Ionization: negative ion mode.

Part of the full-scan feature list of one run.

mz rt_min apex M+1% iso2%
223.059 3.98 4.5e2 - -
824.150 3.98 2.3e2 80 28
484.032 3.98 2.2e2 - -
247.062 3.98 1.9e2 - -
190.027 3.98 1.2e2 22 -
853.173 3.98 9.3e1 - -
855.136 3.98 9.2e1 - -
265.071 3.98 8.1e1 - -
755.198 3.99 4.7e3 32 10
164.049 3.99 6.5e1 - -
116.928 3.99 3.6e1 - -
519.187 4.00 1.5e2 - -
681.242 4.00 1.4e2 41 7
808.123 4.00 1.0e2 75 -
357.138 4.00 4.9e1 - -
520.182 4.00 4.4e1 - -
667.184 4.01 3.8e1 - -
153.092 4.02 3.5e1 - -
431.190 4.03 4.6e2 22 -
433.206 4.03 5.8e1 - -
223.136 4.03 5.3e1 - -
161.047 4.03 4.3e1 - -
484.103 4.03 1.1e2 - -
389.123 4.03 1.0e2 - -
369.082 4.04 6.5e2 21 -
193.050 4.05 5.5e1 - -
785.211 4.07 4.8e1 - -
474.112 4.09 5.5e1 - -
533.166 4.13 8.8e1 - -
551.178 4.14 5.0e1 27 -
593.141 4.14 5.0e1 - -
1342.341 4.15 6.9e1 - -
116.930 4.15 3.6e1 - -
648.162 4.16 1.4e2 55 -
825.245 4.16 9.9e1 - -
648.672 4.16 8.0e1 - -
137.013 4.16 3.6e1 - -
369.083 4.17 3.1e2 22 -
460.130 4.17 1.5e2 - -
352.106 4.18 8.3e1 22 -
659.123 4.19 7.3e1 - -
433.214 4.19 3.4e1 - -
513.204 4.20 1.2e2 - -
389.130 4.25 5.3e1 - -
593.149 4.26 1.4e3 30 7
692.072 4.26 8.3e1 - -
389.124 4.26 4.8e1 - -
322.093 4.27 2.8e2 - -
777.265 4.27 3.7e1 - -
467.023 4.28 3.9e1 - -
420.034 4.29 1.2e2 - -
235.120 4.29 7.5e1 - -
581.189 4.32 5.1e1 - -
137.010 4.34 4.7e1 - -
513.209 4.36 3.7e1 - -
943.350 4.36 4.0e1 43 25
385.190 4.39 4.1e1 - -
475.176 4.40 7.9e1 - -
361.170 4.40 3.5e1 - -
521.201 4.44 6.9e1 - -
329.138 4.44 4.0e1 - -
739.205 4.45 3.9e1 - -
813.321 4.47 9.8e1 - -
797.318 4.47 8.7e1 - -
480.060 4.52 1.6e3 24 14
575.981 4.52 1.4e2 - -
385.152 4.52 4.8e1 - -
477.050 4.52 3.2e3 - -
446.043 4.52 8.9e2 - -
478.062 4.52 8.5e2 - -
447.051 4.52 6.3e2 - -
479.062 4.52 6.2e2 - -
448.062 4.52 3.6e2 - -
509.050 4.52 1.5e2 - -
449.056 4.52 1.2e2 - -
464.069 4.52 9.2e1 - -
543.057 4.52 7.9e1 - -
578.978 4.52 4.8e1 - -
525.050 4.52 4.6e1 - -
1008.051 4.52 4.0e1 - -
511.051 4.52 3.7e1 - -
576.975 4.52 3.4e1 - -
739.218 4.55 4.1e1 - -
431.190 4.57 5.0e2 23 -
530.109 4.57 2.3e2 - -
510.054 4.57 5.3e1 - -
531.123 4.57 4.7e1 - -
578.157 4.61 1.2e3 23 -
676.073 4.61 2.2e2 - -
1156.328 4.61 3.3e1 - -
677.081 4.62 1.7e2 41 -
633.261 4.63 3.4e1 - -
385.114 4.65 6.3e1 - -
565.183 4.66 8.4e1 - -
620.117 4.68 5.5e1 - -
522.212 4.68 5.4e1 - -
521.201 4.69 1.8e2 - -
329.139 4.69 1.4e2 - -
781.296 4.70 5.9e1 - -
717.281 4.74 5.5e1 - -
454.018 4.74 4.5e1 - -
533.160 4.79 9.5e1 - -
717.270 4.79 6.5e1 47 14
225.111 4.81 3.9e1 - -
562.065 4.81 3.7e1 - -
510.192 4.88 8.3e1 - -
701.121 4.90 2.3e2 - -
737.072 4.90 8.6e1 - -
1073.149 4.90 8.5e1 - -
728.067 4.90 8.1e1 - -
309.103 4.90 6.5e1 - -
770.036 4.90 3.4e1 - -
223.043 4.90 2.1e3 - -
732.058 4.90 1.7e3 61 18
677.131 4.90 1.5e3 34 19
164.043 4.90 7.8e2 - -
224.064 4.90 5.9e2 22 -
703.109 4.90 4.6e2 34 -
438.996 4.90 3.6e2 32 14
427.098 4.90 3.4e2 24 -
208.035 4.90 3.1e2 - -
179.070 4.90 2.9e2 - -
115.003 4.90 2.4e2 - -
149.023 4.90 1.2e2 12 -
223.418 4.90 1.0e2 - -
561.125 4.90 7.1e1 - -
649.171 4.90 6.5e1 46 -
711.144 4.90 6.4e1 29 -
1071.142 4.90 6.1e1 - -
665.131 4.90 5.9e1 - -
748.050 4.90 5.4e1 - -
239.055 4.90 5.1e1 - -
147.046 4.90 4.5e1 - -
207.030 4.90 4.4e1 - -
743.069 4.90 4.2e1 - -
1057.180 4.90 3.7e1 - -
339.073 4.91 5.5e2 21 -
730.051 4.91 3.3e2 - -
731.057 4.91 2.8e2 - -
222.055 4.91 1.3e2 - -
517.132 4.91 1.3e2 30 -
401.123 4.91 1.0e2 - -
165.053 4.91 1.0e2 - -
717.083 4.91 8.6e1 51 -
163.040 4.91 6.5e1 - -
1070.132 4.91 5.1e1 - -
338.064 4.91 5.0e1 - -
166.062 4.91 4.3e1 - -
465.936 4.91 3.6e1 23 -
445.111 4.92 7.0e1 - -
178.063 4.92 5.5e1 - -
695.142 4.92 4.7e1 - -
1074.137 4.92 3.5e1 - -
483.994 4.93 2.5e2 - -
456.002 4.93 1.1e2 - -
455.044 4.93 6.1e1 - -
223.053 4.98 1.1e3 - -
420.986 4.98 4.8e1 - -
137.011 4.98 3.8e1 - -
133.012 4.99 5.2e2 - -
517.139 4.99 8.6e1 - -
526.000 4.99 5.6e1 - -
143.952 4.99 3.5e1 - -
533.169 5.00 5.9e1 - -
392.991 5.00 4.5e1 32 -
187.941 5.00 3.7e1 - -
357.135 5.07 1.2e2 - -
137.009 5.10 4.3e1 - -
207.028 5.12 5.6e1 - -
119.051 5.12 3.4e1 - -
416.108 5.12 4.3e1 - -
469.207 5.14 1.2e2 31 -
353.104 5.20 3.4e1 - -
533.157 5.20 3.4e1 - -
500.153 5.27 1.2e2 - -
501.160 5.27 9.7e1 - -
462.089 5.29 1.2e3 22 18
478.086 5.29 5.6e2 23 18
479.088 5.32 8.1e1 - -
821.323 5.34 5.4e1 61 -
837.318 5.35 6.1e1 - -
677.128 5.40 4.3e1 - -
500.154 5.42 1.3e2 - -
591.171 5.43 1.4e2 - -
677.141 5.43 4.2e1 - -
137.009 5.58 4.1e1 - -
225.113 5.66 4.3e1 - -
543.174 5.69 4.9e1 - -
492.098 5.71 5.3e1 - -
508.094 5.73 8.4e1 - -
591.170 5.75 3.3e2 34 11
736.090 5.76 4.4e1 - -
519.321 5.94 4.1e1 - -
577.016 5.99 3.6e1 - -
476.091 6.00 3.7e3 - -
477.105 6.00 1.1e3 - -
478.104 6.00 1.0e3 20 8
575.025 6.00 2.0e2 - -
492.099 6.00 1.3e3 23 19
353.104 6.00 3.6e1 - -
